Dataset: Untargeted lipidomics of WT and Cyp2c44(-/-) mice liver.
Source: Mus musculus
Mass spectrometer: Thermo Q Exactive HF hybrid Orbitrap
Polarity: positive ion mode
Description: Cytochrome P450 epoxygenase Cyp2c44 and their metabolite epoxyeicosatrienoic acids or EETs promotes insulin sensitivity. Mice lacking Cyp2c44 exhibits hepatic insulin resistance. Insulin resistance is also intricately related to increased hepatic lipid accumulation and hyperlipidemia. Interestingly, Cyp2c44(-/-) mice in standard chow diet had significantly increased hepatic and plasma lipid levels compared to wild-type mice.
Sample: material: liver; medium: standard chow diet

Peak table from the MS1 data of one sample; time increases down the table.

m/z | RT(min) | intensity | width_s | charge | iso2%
200.156 | 8.87 | 1.4e6 | 4 | - | -
1413.089 | 8.87 | 1.1e6 | 3 | 1 | -
1204.776 | 8.87 | 1.0e6 | 6 | 1 | -
200.401 | 8.87 | 1.0e6 | 4 | - | -
856.644 | 8.88 | 8.8e6 | 4 | 1 | 15
766.612 | 8.88 | 8.7e6 | 3 | 1 | -
797.656 | 8.88 | 8.2e6 | 3 | 1 | -
540.534 | 8.88 | 4.0e6 | 4 | 1 | -
648.556 | 8.88 | 3.3e6 | 6 | - | -
643.530 | 8.88 | 3.1e6 | 4 | 1 | -
1526.112 | 8.88 | 2.9e6 | 4 | 1 | -
622.651 | 8.88 | 2.5e6 | 4 | 1 | -
832.665 | 8.88 | 1.6e6 | 6 | 1 | -
851.635 | 8.88 | 1.4e6 | 9 | - | -
891.665 | 8.88 | 1.3e6 | 3 | - | -
834.640 | 8.88 | 1.2e6 | 4 | 1 | -
777.648 | 8.88 | 1.1e6 | 3 | - | -
1387.072 | 8.88 | 9.9e5 | 4 | 1 | -
526.518 | 8.89 | 5.8e6 | 4 | 1 | -
698.572 | 8.89 | 5.7e6 | 3 | 1 | -
1522.113 | 8.89 | 3.3e6 | 4 | 1 | -
1496.101 | 8.89 | 3.1e6 | 2 | 1 | 47
617.515 | 8.89 | 3.0e6 | 3 | 1 | -
569.493 | 8.89 | 2.9e6 | 5 | 1 | -
876.647 | 8.89 | 2.5e6 | 4 | 1 | -
1564.127 | 8.89 | 2.2e6 | 3 | 1 | -
1553.128 | 8.89 | 2.2e6 | 4 | - | -
361.273 | 8.89 | 1.5e6 | 4 | - | -
551.481 | 8.89 | 1.2e6 | 5 | - | -
539.446 | 8.89 | 1.0e6 | 5 | - | -
600.498 | 8.89 | 9.7e5 | 7 | - | -
732.555 | 8.90 | 6.9e6 | 5 | 1 | -
267.210 | 8.90 | 6.8e6 | 6 | 1 | -
672.556 | 8.90 | 5.3e6 | 5 | 1 | -
872.653 | 8.90 | 3.6e6 | 3 | 1 | -
1162.994 | 8.90 | 3.1e6 | 4 | 1 | -
300.992 | 8.90 | 2.9e6 | 7 | - | -
567.476 | 8.90 | 2.7e6 | 5 | 1 | -
1532.157 | 8.90 | 2.4e6 | 7 | 1 | -
552.534 | 8.90 | 2.1e6 | 3 | - | -
209.654 | 8.90 | 1.6e6 | 3 | - | -
1346.065 | 8.90 | 1.3e6 | 3 | - | -
549.465 | 8.90 | 1.3e6 | 5 | - | -
209.660 | 8.90 | 1.2e6 | 4 | - | -
311.258 | 8.92 | 5.6e6 | 4 | 1 | -
1558.174 | 8.92 | 4.0e6 | 4 | 1 | 57
1584.190 | 8.92 | 3.0e6 | 5 | 1 | -
549.487 | 8.92 | 2.7e6 | 4 | - | -
558.509 | 8.92 | 2.4e6 | 3 | - | -
716.597 | 8.92 | 1.9e6 | 6 | - | -
285.242 | 8.92 | 1.4e6 | 2 | - | -
736.612 | 8.92 | 1.1e6 | 13 | - | -
846.639 | 8.93 | 7.1e6 | 4 | 1 | -
1407.136 | 8.93 | 5.6e6 | 3 | 1 | 46
1209.034 | 8.93 | 5.6e6 | 3 | 1 | -
1183.021 | 8.93 | 4.9e6 | 4 | 1 | 33
702.543 | 8.93 | 4.5e6 | 4 | 1 | -
789.535 | 8.93 | 4.3e6 | 4 | - | -
874.671 | 8.93 | 3.9e6 | 4 | 1 | -
1177.031 | 8.93 | 3.4e6 | 3 | 1 | -
789.552 | 8.93 | 3.2e6 | 4 | - | -
789.690 | 8.93 | 2.7e6 | 4 | - | -
742.611 | 8.93 | 2.7e6 | 5 | 1 | -
780.630 | 8.93 | 1.8e6 | 4 | 1 | -
1057.277 | 8.93 | 1.7e6 | 4 | 1 | -
789.732 | 8.93 | 1.3e6 | 4 | - | -
795.148 | 8.93 | 1.1e6 | 4 | - | -
1550.208 | 8.95 | 4.9e6 | 3 | 1 | 46
636.264 | 8.95 | 3.6e6 | 4 | - | -
1381.120 | 8.95 | 3.2e6 | 3 | 1 | 62
641.512 | 8.95 | 1.3e6 | 5 | - | -
814.706 | 8.95 | 1.1e6 | 5 | - | -
1433.153 | 8.95 | 1.1e6 | 6 | 1 | -
728.559 | 8.96 | 5.6e6 | 5 | 1 | -
263.237 | 8.96 | 3.7e6 | 5 | - | -
606.820 | 8.96 | 3.2e6 | 4 | - | -
704.558 | 8.96 | 1.7e6 | 4 | - | -
810.640 | 8.96 | 1.0e6 | 7 | - | -
538.518 | 8.98 | 4.1e6 | 5 | 1 | -
610.829 | 8.98 | 2.6e6 | 5 | - | -
203.654 | 8.98 | 2.3e6 | 6 | - | -
203.660 | 8.98 | 1.9e6 | 6 | - | -
615.497 | 8.98 | 1.7e6 | 5 | - | -
1206.794 | 8.98 | 1.7e6 | 5 | 1 | -
1573.259 | 8.98 | 1.3e6 | 7 | - | -
203.905 | 8.98 | 1.3e6 | 7 | - | -
203.911 | 8.98 | 1.0e6 | 5 | - | -
817.679 | 8.98 | 9.3e5 | 8 | - | -
730.575 | 8.99 | 5.1e6 | 4 | 1 | -
734.606 | 8.99 | 2.9e6 | 4 | 1 | -
645.543 | 8.99 | 2.8e6 | 4 | - | -
830.607 | 8.99 | 2.8e6 | 4 | - | -
676.529 | 8.99 | 2.1e6 | 4 | - | -
1561.188 | 8.99 | 1.8e6 | 5 | - | -
202.913 | 8.99 | 1.2e6 | 4 | - | -
1281.090 | 8.99 | 1.1e6 | 5 | 1 | -
245.226 | 8.99 | 9.8e5 | 5 | - | -
916.680 | 9.01 | 4.7e6 | 5 | 1 | 27
852.646 | 9.01 | 4.5e6 | 5 | 1 | -
674.572 | 9.01 | 3.5e6 | 10 | 1 | -
1531.214 | 9.01 | 3.2e6 | 5 | 1 | 64
1557.228 | 9.01 | 2.2e6 | 3 | 1 | 36
363.289 | 9.01 | 1.7e6 | 4 | - | -
1365.087 | 9.01 | 1.5e6 | 3 | 1 | -
1484.917 | 9.01 | 1.0e6 | 4 | - | -
758.223 | 9.02 | 9.0e6 | 4 | 1 | 60
1492.127 | 9.02 | 3.9e6 | 3 | 1 | 38
670.578 | 9.02 | 3.9e6 | 4 | - | -
1505.200 | 9.02 | 3.6e6 | 3 | 1 | 54
1518.144 | 9.02 | 3.4e6 | 3 | 1 | 52
1501.942 | 9.02 | 1.8e6 | 3 | 1 | -
1544.155 | 9.02 | 1.8e6 | 4 | 1 | -
738.604 | 9.02 | 1.5e6 | 4 | - | -
784.630 | 9.02 | 1.3e6 | 3 | - | -
832.623 | 9.02 | 1.1e6 | 4 | - | -
600.572 | 9.02 | 1.1e6 | 4 | - | -
644.562 | 9.03 | 9.6e6 | 4 | 1 | -
720.555 | 9.03 | 9.3e6 | 5 | 1 | 11
876.686 | 9.03 | 3.2e6 | 5 | 1 | -
764.641 | 9.03 | 2.4e6 | 5 | 1 | -
627.535 | 9.03 | 2.0e6 | 5 | 1 | -
1180.871 | 9.03 | 1.3e6 | 5 | 1 | -
700.561 | 9.03 | 1.2e6 | 3 | - | -
738.734 | 9.03 | 1.2e6 | 7 | - | -
739.608 | 9.03 | 1.2e6 | 3 | - | -
1552.161 | 9.03 | 1.1e6 | 3 | - | -
1122.773 | 9.03 | 1.1e6 | 3 | - | -
976.760 | 9.03 | 1.0e6 | 9 | 1 | -
644.598 | 9.04 | 8.9e6 | 4 | 1 | 9
605.584 | 9.04 | 5.8e6 | 3 | - | -
548.539 | 9.04 | 4.6e6 | 4 | 1 | -
782.652 | 9.04 | 3.5e6 | 5 | 1 | -
555.477 | 9.04 | 2.3e6 | 5 | 1 | -
669.546 | 9.04 | 1.6e6 | 4 | - | -
574.555 | 9.04 | 1.5e6 | 4 | - | -
756.635 | 9.05 | 6.0e6 | 5 | 1 | -
944.756 | 9.05 | 3.0e6 | 5 | 1 | -
1130.294 | 9.05 | 3.0e6 | 5 | 1 | 105
854.663 | 9.05 | 3.0e6 | 6 | 1 | -
589.518 | 9.05 | 2.3e6 | 5 | 1 | -
734.739 | 9.05 | 2.3e6 | 5 | 1 | -
671.558 | 9.05 | 2.2e6 | 4 | 1 | -
563.503 | 9.05 | 1.7e6 | 3 | - | -
918.741 | 9.05 | 1.6e6 | 6 | 1 | -
325.273 | 9.05 | 1.6e6 | 4 | - | -
572.525 | 9.05 | 1.5e6 | 5 | - | -
950.745 | 9.05 | 1.5e6 | 7 | 1 | -
299.258 | 9.05 | 1.5e6 | 6 | - | -
1046.788 | 9.05 | 1.3e6 | 9 | 1 | -
832.661 | 9.05 | 1.3e6 | 3 | - | -
380.256 | 9.05 | 1.3e6 | 4 | - | -
809.588 | 9.05 | 1.3e6 | 12 | - | -
832.585 | 9.05 | 1.2e6 | 16 | - | -
696.578 | 9.07 | 8.3e6 | 5 | 1 | 13
808.665 | 9.07 | 4.3e6 | 7 | 1 | 15
811.606 | 9.07 | 4.2e6 | 8 | - | -
834.601 | 9.07 | 3.8e6 | 10 | 1 | -
746.606 | 9.07 | 3.7e6 | 7 | 1 | -
834.680 | 9.07 | 3.3e6 | 6 | 1 | -
722.594 | 9.07 | 2.8e6 | 5 | 1 | -
794.644 | 9.07 | 2.7e6 | 5 | 1 | -
734.571 | 9.07 | 2.7e6 | 7 | - | -
200.164 | 9.07 | 1.8e6 | 4 | - | -
984.748 | 9.07 | 1.4e6 | 8 | - | -
200.170 | 9.07 | 1.4e6 | 4 | - | -
678.568 | 9.07 | 1.2e6 | 4 | - | -
1545.233 | 9.07 | 1.0e6 | 3 | - | -
762.659 | 9.08 | 9.3e6 | 3 | 1 | -
267.211 | 9.08 | 5.5e6 | 9 | 1 | -
798.641 | 9.08 | 2.9e6 | 5 | - | -
710.596 | 9.08 | 1.9e6 | 6 | 1 | -
1070.327 | 9.08 | 1.8e6 | 3 | 1 | 101
567.476 | 9.08 | 1.6e6 | 6 | 1 | -
327.289 | 9.08 | 1.5e6 | 4 | - | -
1208.809 | 9.08 | 1.2e6 | 5 | - | -
766.539 | 9.08 | 1.1e6 | 7 | - | -
584.502 | 9.08 | 1.1e6 | 4 | - | -
761.591 | 9.10 | 7.9e6 | 8 | - | -
848.619 | 9.10 | 3.8e6 | 4 | 1 | -
1043.781 | 9.10 | 2.8e6 | 3 | 1 | -
672.593 | 9.10 | 2.5e6 | 4 | 1 | -
803.669 | 9.10 | 2.3e6 | 4 | 1 | -
738.591 | 9.10 | 1.5e6 | 4 | - | -
646.578 | 9.11 | 9.6e6 | 3 | 1 | -
676.588 | 9.11 | 3.6e6 | 5 | 1 | -
864.695 | 9.11 | 3.3e6 | 3 | 1 | -
972.735 | 9.11 | 3.2e6 | 3 | - | -
1203.026 | 9.11 | 2.5e6 | 3 | 1 | -
724.611 | 9.11 | 2.5e6 | 5 | 1 | -
694.707 | 9.11 | 1.8e6 | 4 | - | -
926.746 | 9.11 | 1.4e6 | 9 | 1 | -
970.768 | 9.11 | 1.1e6 | 7 | - | -
569.568 | 9.11 | 1.0e6 | 6 | - | -
584.560 | 9.11 | 9.9e5 | 4 | - | -
1307.108 | 9.12 | 7.5e6 | 3 | 1 | -
632.599 | 9.12 | 7.3e6 | 4 | 1 | -
904.761 | 9.12 | 7.0e6 | 5 | 1 | -
730.576 | 9.12 | 6.9e6 | 3 | 1 | 27
744.627 | 9.12 | 5.7e6 | 4 | 1 | -
764.524 | 9.12 | 5.5e6 | 7 | 1 | -
361.274 | 9.12 | 4.1e6 | 3 | - | -
202.216 | 9.12 | 3.9e6 | 8 | 1 | -
718.614 | 9.12 | 3.1e6 | 4 | 1 | -
738.625 | 9.12 | 2.9e6 | 3 | 1 | -
920.755 | 9.12 | 2.7e6 | 7 | 1 | -
930.778 | 9.12 | 2.6e6 | 5 | 1 | -
287.237 | 9.12 | 2.6e6 | 3 | - | -
770.646 | 9.12 | 2.6e6 | 6 | 1 | -
792.781 | 9.12 | 2.1e6 | 3 | 1 | -
928.761 | 9.12 | 2.0e6 | 21 | 1 | -
978.774 | 9.12 | 1.7e6 | 6 | 1 | -
429.373 | 9.12 | 1.6e6 | 6 | - | -
1517.418 | 9.12 | 1.6e6 | 3 | - | -
986.766 | 9.12 | 1.5e6 | 9 | 1 | -
878.744 | 9.12 | 1.5e6 | 4 | 1 | -
204.158 | 9.12 | 1.2e6 | 4 | - | -
588.571 | 9.12 | 1.2e6 | 3 | - | -
643.487 | 9.12 | 1.1e6 | 4 | - | -
876.729 | 9.12 | 1.1e6 | 5 | - | -
378.212 | 9.12 | 1.1e6 | 9 | - | -
204.164 | 9.12 | 1.1e6 | 3 | - | -
580.568 | 9.13 | 6.0e6 | 3 | - | -
952.759 | 9.13 | 3.4e6 | 5 | 1 | -
700.590 | 9.13 | 3.0e6 | 6 | 1 | -
1206.312 | 9.13 | 2.9e6 | 2 | - | -
1179.024 | 9.13 | 2.8e6 | 4 | 1 | -
629.552 | 9.13 | 2.6e6 | 6 | 1 | -
639.625 | 9.13 | 2.6e6 | 3 | - | -
902.746 | 9.13 | 2.3e6 | 17 | 1 | -
1204.314 | 9.13 | 2.3e6 | 2 | 1 | -
756.593 | 9.13 | 1.9e6 | 7 | 1 | -
301.216 | 9.13 | 1.7e6 | 4 | - | -
237.083 | 9.13 | 1.2e6 | 8 | - | -
850.629 | 9.13 | 1.2e6 | 4 | - | -
362.217 | 9.13 | 9.6e5 | 8 | - | -
569.493 | 9.15 | 6.1e6 | 5 | 1 | -
833.244 | 9.15 | 2.9e6 | 4 | 1 | 48
551.481 | 9.15 | 2.7e6 | 5 | 1 | -
300.989 | 9.15 | 1.9e6 | 10 | - | -
1153.012 | 9.15 | 1.8e6 | 4 | - | -
551.502 | 9.15 | 1.4e6 | 3 | - | -
832.243 | 9.16 | 3.3e6 | 4 | - | -
1182.066 | 9.16 | 3.0e6 | 4 | - | -
647.556 | 9.16 | 1.6e6 | 6 | 1 | -
367.320 | 9.16 | 1.6e6 | 5 | - | -
365.305 | 9.16 | 1.0e6 | 4 | - | -
203.417 | 9.18 | 8.5e6 | 5 | 2 | -
203.423 | 9.18 | 7.5e6 | 5 | 2 | -
819.696 | 9.18 | 5.5e6 | 4 | 1 | 24
203.668 | 9.18 | 4.4e6 | 5 | - | -
203.674 | 9.18 | 4.1e6 | 5 | - | -
337.273 | 9.18 | 3.6e6 | 5 | 1 | -
758.608 | 9.18 | 1.5e6 | 6 | - | -
800.617 | 9.20 | 4.2e6 | 6 | - | -
782.185 | 9.20 | 2.6e6 | 5 | - | -
1561.257 | 9.21 | 2.8e6 | 4 | 1 | 53
554.550 | 9.23 | 8.0e6 | 5 | 1 | -
810.683 | 9.23 | 6.3e6 | 4 | 1 | 16
628.603 | 9.23 | 5.4e6 | 4 | 1 | 14
830.662 | 9.23 | 4.4e6 | 5 | 1 | -
918.694 | 9.23 | 3.8e6 | 4 | 1 | -
740.618 | 9.23 | 2.2e6 | 5 | 1 | -
566.550 | 9.23 | 2.2e6 | 4 | 1 | -
1433.273 | 9.23 | 1.4e6 | 3 | 1 | -
748.588 | 9.23 | 1.4e6 | 4 | - | -
878.698 | 9.23 | 1.3e6 | 5 | 1 | -
947.772 | 9.23 | 1.2e6 | 4 | 1 | -
676.588 | 9.24 | 6.8e6 | 3 | 1 | -
771.639 | 9.24 | 3.4e6 | 5 | 1 | -
804.649 | 9.24 | 2.2e6 | 4 | 1 | -
1045.794 | 9.24 | 1.8e6 | 3 | 1 | -
766.658 | 9.24 | 1.8e6 | 8 | 1 | -
1407.258 | 9.24 | 1.6e6 | 3 | - | -
1019.777 | 9.24 | 1.2e6 | 3 | 1 | -
800.656 | 9.24 | 1.2e6 | 3 | - | -
809.652 | 9.24 | 1.1e6 | 3 | - | -
576.571 | 9.26 | 5.5e6 | 3 | 1 | -
672.593 | 9.26 | 5.4e6 | 3 | 1 | -
678.604 | 9.26 | 4.6e6 | 9 | 1 | -
761.590 | 9.26 | 4.2e6 | 18 | 1 | -
285.221 | 9.26 | 4.0e6 | 5 | 1 | -
852.684 | 9.26 | 4.0e6 | 4 | 1 | -
856.678 | 9.26 | 3.8e6 | 4 | 1 | -
1588.344 | 9.26 | 2.7e6 | 4 | 1 | 62
680.583 | 9.26 | 2.5e6 | 4 | 1 | -
811.606 | 9.26 | 2.4e6 | 12 | - | -
854.699 | 9.26 | 2.0e6 | 4 | 1 | -
1279.331 | 9.26 | 2.0e6 | 3 | 1 | 65
922.770 | 9.26 | 2.0e6 | 7 | 1 | -
706.600 | 9.26 | 1.5e6 | 3 | - | -
1278.329 | 9.26 | 1.4e6 | 3 | - | -
776.789 | 9.26 | 1.3e6 | 3 | 1 | -
591.533 | 9.26 | 1.2e6 | 3 | - | -
859.727 | 9.26 | 9.9e5 | 3 | - | -
906.261 | 9.27 | 7.3e6 | 4 | 1 | 82
791.686 | 9.27 | 6.2e6 | 9 | - | -
952.760 | 9.27 | 2.5e6 | 9 | - | -
600.556 | 9.27 | 1.6e6 | 5 | 1 | -
831.704 | 9.27 | 1.4e6 | 4 | - | -
1071.811 | 9.27 | 1.2e6 | 5 | 1 | -
894.695 | 9.28 | 6.6e6 | 4 | 1 | 28
796.093 | 9.28 | 4.4e6 | 5 | - | -
807.339 | 9.28 | 4.2e6 | 4 | - | -
789.618 | 9.28 | 1.4e6 | 5 | - | -
200.417 | 9.30 | 9.0e6 | 4 | 2 | -
200.423 | 9.30 | 6.6e6 | 4 | 2 | -
200.668 | 9.30 | 4.6e6 | 4 | - | -
716.619 | 9.30 | 4.2e6 | 8 | 1 | -
200.674 | 9.30 | 3.3e6 | 4 | - | -
802.802 | 9.30 | 1.5e6 | 4 | - | -
823.670 | 9.30 | 1.3e6 | 4 | - | -
736.757 | 9.30 | 1.2e6 | 5 | - | -
772.660 | 9.30 | 1.2e6 | 4 | - | -
734.571 | 9.30 | 1.1e6 | 17 | - | -
1021.792 | 9.30 | 1.0e6 | 4 | - | -
666.637 | 9.32 | 6.8e6 | 4 | - | -
786.603 | 9.32 | 6.4e6 | 17 | - | -
1176.855 | 9.32 | 3.2e6 | 3 | 1 | 34
758.607 | 9.32 | 2.7e6 | 5 | - | -
792.556 | 9.32 | 1.9e6 | 9 | 1 | -
674.610 | 9.32 | 1.9e6 | 4 | - | -
764.524 | 9.32 | 1.9e6 | 9 | - | -
660.630 | 9.32 | 1.3e6 | 4 | - | -
818.664 | 9.33 | 7.6e6 | 4 | 1 | 15
569.493 | 9.33 | 7.1e6 | 4 | 1 | -
930.777 | 9.33 | 6.6e6 | 5 | 1 | -
447.346 | 9.33 | 6.3e6 | 51 | - | -
706.744 | 9.33 | 5.7e6 | 4 | 1 | -
932.792 | 9.33 | 5.2e6 | 5 | 1 | -
760.623 | 9.33 | 3.6e6 | 3 | 1 | -
551.481 | 9.33 | 3.4e6 | 4 | 1 | -
694.598 | 9.33 | 3.3e6 | 3 | - | -
1353.350 | 9.33 | 2.9e6 | 3 | 1 | -
910.752 | 9.33 | 2.8e6 | 8 | 1 | -
934.751 | 9.33 | 2.8e6 | 5 | 1 | -
956.790 | 9.33 | 2.7e6 | 5 | 1 | -
954.774 | 9.33 | 2.6e6 | 9 | - | -
586.519 | 9.33 | 2.6e6 | 3 | - | -
880.760 | 9.33 | 2.6e6 | 5 | - | -
960.766 | 9.33 | 2.2e6 | 8 | 1 | -
641.625 | 9.33 | 2.2e6 | 4 | - | -
780.673 | 9.33 | 2.2e6 | 3 | 1 | -
939.784 | 9.33 | 2.0e6 | 5 | - | -
878.745 | 9.33 | 1.9e6 | 6 | 1 | -
768.556 | 9.33 | 1.9e6 | 8 | 1 | -
759.639 | 9.33 | 1.9e6 | 4 | - | -
720.615 | 9.33 | 1.8e6 | 3 | - | -
1047.809 | 9.33 | 1.7e6 | 7 | 1 | -
597.601 | 9.33 | 1.5e6 | 3 | - | -
648.594 | 9.33 | 1.5e6 | 3 | - | -
980.792 | 9.33 | 1.4e6 | 16 | 1 | -
884.735 | 9.33 | 1.4e6 | 10 | 1 | -
369.351 | 9.33 | 1.3e6 | 5 | - | -
984.764 | 9.33 | 1.2e6 | 4 | 1 | -
738.620 | 9.33 | 1.1e6 | 3 | - | -
986.776 | 9.33 | 1.1e6 | 16 | - | -
834.828 | 9.33 | 1.1e6 | 5 | - | -
832.704 | 9.33 | 1.1e6 | 6 | - | -
998.798 | 9.33 | 1.0e6 | 5 | - | -
867.708 | 9.33 | 1.0e6 | 5 | - | -
804.821 | 9.33 | 9.7e5 | 6 | - | -
590.587 | 9.34 | 9.4e6 | 4 | 1 | -
339.289 | 9.34 | 9.3e6 | 4 | 1 | -
605.549 | 9.34 | 7.7e6 | 4 | 1 | 12
631.566 | 9.34 | 6.5e6 | 4 | 1 | -
367.320 | 9.34 | 6.0e6 | 4 | - | -
915.786 | 9.34 | 3.2e6 | 4 | - | -
862.752 | 9.34 | 3.1e6 | 4 | 1 | -
847.729 | 9.34 | 2.5e6 | 5 | 1 | -
698.609 | 9.34 | 2.3e6 | 3 | 1 | -
828.646 | 9.34 | 2.2e6 | 4 | - | -
1315.171 | 9.34 | 2.2e6 | 4 | - | -
649.576 | 9.34 | 2.0e6 | 4 | - | -
623.563 | 9.34 | 2.0e6 | 4 | 1 | -
718.633 | 9.34 | 1.6e6 | 12 | 1 | -
853.729 | 9.34 | 1.4e6 | 5 | - | -
508.545 | 9.34 | 1.3e6 | 4 | - | -
341.305 | 9.36 | 4.0e6 | 5 | - | -
805.712 | 9.36 | 2.5e6 | 4 | - | -
598.577 | 9.36 | 2.0e6 | 4 | - | -
837.678 | 9.36 | 1.4e6 | 6 | - | -
203.927 | 9.37 | 7.8e6 | 5 | 2 | -
204.172 | 9.37 | 5.7e6 | 5 | - | -
204.178 | 9.37 | 4.2e6 | 5 | - | -
980.280 | 9.37 | 3.6e6 | 4 | 1 | 93
1463.318 | 9.39 | 7.0e6 | 3 | 1 | -
624.593 | 9.39 | 1.9e6 | 5 | 1 | -
267.211 | 9.41 | 5.2e6 | 5 | 1 | -
726.640 | 9.41 | 1.6e6 | 4 | - | -
856.713 | 9.41 | 1.2e6 | 7 | 1 | -
773.653 | 9.42 | 3.2e6 | 5 | 1 | -
1014.755 | 9.42 | 3.1e6 | 4 | 1 | -
654.640 | 9.42 | 2.6e6 | 4 | 1 | -
742.634 | 9.42 | 1.8e6 | 4 | - | -
949.784 | 9.42 | 1.5e6 | 5 | 1 | -
708.617 | 9.42 | 1.2e6 | 4 | - | -
842.667 | 9.42 | 1.1e6 | 5 | - | -
680.620 | 9.44 | 6.2e6 | 5 | 1 | 9
886.752 | 9.44 | 6.0e6 | 9 | 1 | -
497.471 | 9.44 | 3.7e6 | 4 | 1 | -
